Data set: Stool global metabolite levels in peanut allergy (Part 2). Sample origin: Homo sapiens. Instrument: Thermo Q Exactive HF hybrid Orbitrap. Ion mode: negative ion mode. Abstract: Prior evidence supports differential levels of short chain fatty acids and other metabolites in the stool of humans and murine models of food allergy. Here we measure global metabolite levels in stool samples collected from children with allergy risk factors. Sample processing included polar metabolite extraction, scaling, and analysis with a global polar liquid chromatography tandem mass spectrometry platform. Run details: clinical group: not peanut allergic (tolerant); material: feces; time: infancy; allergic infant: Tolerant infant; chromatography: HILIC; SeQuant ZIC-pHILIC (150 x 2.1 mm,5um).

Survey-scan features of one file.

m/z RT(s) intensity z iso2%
187.0607 461 5.5e4 - -
322.1141 461 5.2e4 - -
156.0124 461 5.1e4 - -
240.0358 461 4.3e4 - -
202.0467 462 1.5e5 - -
96.9686 462 1.0e5 - -
134.0483 462 8.2e4 - -
98.0233 462 4.3e4 - -
119.0341 464 1.4e5 - -
269.0411 464 7.1e4 - -
217.0825 464 5.5e4 - -
96.9764 464 5.0e4 - -
141.0297 464 4.2e4 - -
399.1882 464 3.5e4 - -
307.1032 464 3.4e4 - -
191.0014 465 2.5e5 - -
238.0718 465 1.2e5 - -
135.0655 465 1.1e5 - -
139.0805 465 8.6e4 - -
95.0602 465 8.2e4 - -
139.0214 465 8.2e4 - -
161.0327 465 7.6e4 - -
123.9012 465 7.0e4 - -
95.9792 465 6.7e4 - -
90.0268 465 4.3e4 - -
93.0002 465 3.9e4 - -
134.9604 465 3.8e4 - -
175.0242 467 2.4e5 - -
224.0923 467 2.3e5 - -
143.1070 467 1.9e5 - -
135.0305 467 9.4e4 - -
145.0498 467 8.9e4 - -
147.0654 467 7.6e4 - -
463.2045 467 5.2e4 - -
122.0652 467 5.1e4 - -
218.1027 467 4.5e4 - -
154.0614 467 4.3e4 - -
282.1205 467 3.8e4 - -
230.0666 467 3.7e4 - -
407.2805 467 3.5e4 - -
185.0562 468 1.4e5 - -
342.1305 468 9.2e4 - -
96.9687 468 9.1e4 - -
95.0604 468 8.9e4 - -
270.0984 468 6.1e4 - -
291.0721 468 5.3e4 - -
88.0394 468 4.6e4 - -
370.1139 468 4.2e4 - -
186.0763 468 3.7e4 - -
183.0295 468 3.4e4 - -
191.0556 470 2.5e5 - -
177.0398 470 2.2e5 - -
160.0610 470 2.1e5 - -
226.0564 470 1.9e5 - -
224.0537 470 1.1e5 - -
297.1092 470 8.0e4 - -
230.1144 470 7.3e4 - -
713.4086 470 6.7e4 - -
101.0229 470 6.6e4 - -
303.1195 470 6.1e4 - -
276.1086 470 5.5e4 - -
174.9851 470 5.4e4 - -
184.0972 470 5.0e4 - -
96.9763 470 4.3e4 - -
94.9626 470 4.3e4 - -
372.2217 470 4.0e4 - -
98.9659 470 3.5e4 - -
266.0892 472 2.1e5 - -
137.0236 472 1.8e5 - -
382.1981 472 1.2e5 1 -
268.5603 472 9.9e4 - -
409.1247 472 6.4e4 - -
159.0655 472 6.3e4 - -
165.0402 472 6.2e4 - -
105.9349 472 6.2e4 - -
114.9355 472 5.8e4 - -
121.0399 472 5.0e4 - -
286.0544 472 4.8e4 - -
477.1726 472 4.6e4 - -
76.9689 472 4.4e4 - -
377.1563 472 4.0e4 - -
215.0919 472 3.9e4 - -
531.2201 472 3.9e4 - -
230.1029 472 3.8e4 - -
226.0353 473 1.9e5 - -
115.0572 473 1.1e5 - -
171.1018 473 8.5e4 - -
374.1258 473 7.0e4 - -
185.1050 473 6.5e4 - -
197.0119 473 5.8e4 - -
169.0247 473 5.7e4 - -
129.0913 473 5.2e4 - -
117.0184 473 5.2e4 - -
256.2361 473 5.2e4 - -
342.0685 473 4.7e4 - -
92.0206 473 4.7e4 - -
257.1505 473 4.5e4 - -
264.1605 473 4.3e4 - -
272.0774 473 3.8e4 - -
157.0610 473 3.7e4 - -
371.2183 475 2.1e5 - -
157.1228 475 1.8e5 - -
145.0499 475 1.3e5 - -
220.1783 475 1.3e5 - -
171.1384 475 8.7e4 - -
80.0106 475 8.0e4 - -
321.0997 475 6.3e4 - -
156.0658 475 6.0e4 - -
273.1343 475 5.8e4 - -
369.0858 475 4.9e4 - -
251.1123 475 4.6e4 - -
220.0480 475 4.3e4 - -
94.9964 475 4.2e4 - -
114.0550 475 4.1e4 - -
247.0823 475 4.0e4 - -
220.0279 475 3.9e4 - -
152.0640 475 3.7e4 - -
202.0186 476 2.7e5 1 -
259.1186 476 1.7e5 - -
334.1193 476 1.4e5 - -
245.0484 476 1.2e5 - -
595.1303 476 1.1e5 - -
191.0192 476 1.1e5 - -
338.1104 476 1.0e5 - -
538.1285 476 9.8e4 - -
203.0691 476 7.8e4 - -
363.1407 476 7.6e4 - -
231.0401 476 7.5e4 - -
335.1460 476 7.5e4 - -
235.1700 476 6.9e4 - -
123.9013 476 5.8e4 - -
196.0279 476 4.2e4 - -
267.0346 476 3.9e4 - -
278.1244 476 3.8e4 - -
202.1246 478 2.1e5 - -
153.0286 478 1.3e5 - -
297.0613 478 1.0e5 2 -
131.0343 478 7.7e4 - -
135.0655 478 7.1e4 - -
130.0603 478 5.7e4 - -
247.0433 478 5.1e4 - -
185.0423 478 3.8e4 - -
351.1408 478 3.4e4 - -
173.0925 479 1.4e5 - -
463.0879 479 8.6e4 - -
99.0440 479 7.8e4 - -
126.0183 479 7.5e4 - -
342.0859 479 6.6e4 - -
276.1088 479 6.5e4 - -
191.5336 479 4.8e4 - -
135.0305 479 4.8e4 - -
286.0933 479 4.7e4 - -
142.0501 479 4.5e4 - -
161.0085 479 4.3e4 - -
171.5688 479 4.2e4 - -
343.2348 479 3.8e4 - -
94.9628 479 3.7e4 - -
365.1259 479 3.5e4 - -
93.0179 479 3.4e4 - -
152.0343 480 1.4e5 - -
199.0971 480 1.0e5 - -
261.1341 480 8.0e4 - -
115.0391 480 6.0e4 - -
114.9354 480 5.7e4 - -
349.0925 480 5.7e4 - -
215.1031 480 5.4e4 - -
264.0875 480 5.4e4 - -
337.1312 480 5.0e4 - -
208.6185 480 4.9e4 - -
227.2013 480 4.9e4 - -
390.1521 480 4.8e4 - -
105.0185 480 4.8e4 - -
122.9667 480 4.7e4 - -
126.9040 480 4.5e4 - -
167.0011 480 4.4e4 - -
162.5674 480 4.2e4 - -
303.0758 480 4.2e4 - -
176.0712 480 4.0e4 - -
116.9336 480 3.9e4 - -
374.1320 480 3.8e4 - -
140.0093 480 3.8e4 - -
122.0238 480 3.7e4 - -
185.0925 482 7.4e4 - -
105.0181 482 6.0e4 - -
277.0927 482 5.4e4 - -
308.0986 482 4.2e4 - -
176.0382 482 4.0e4 - -
347.1091 482 3.8e4 - -
215.8374 482 3.7e4 - -
178.0716 482 3.6e4 - -
123.9013 483 7.1e4 - -
321.1303 483 6.3e4 - -
168.0407 483 6.2e4 - -
98.0235 483 6.1e4 - -
357.2255 483 4.0e4 - -
344.1461 483 3.9e4 - -
204.0510 483 3.7e4 - -
142.9914 483 3.6e4 - -
229.1077 485 2.4e5 - -
165.0762 485 2.0e5 - -
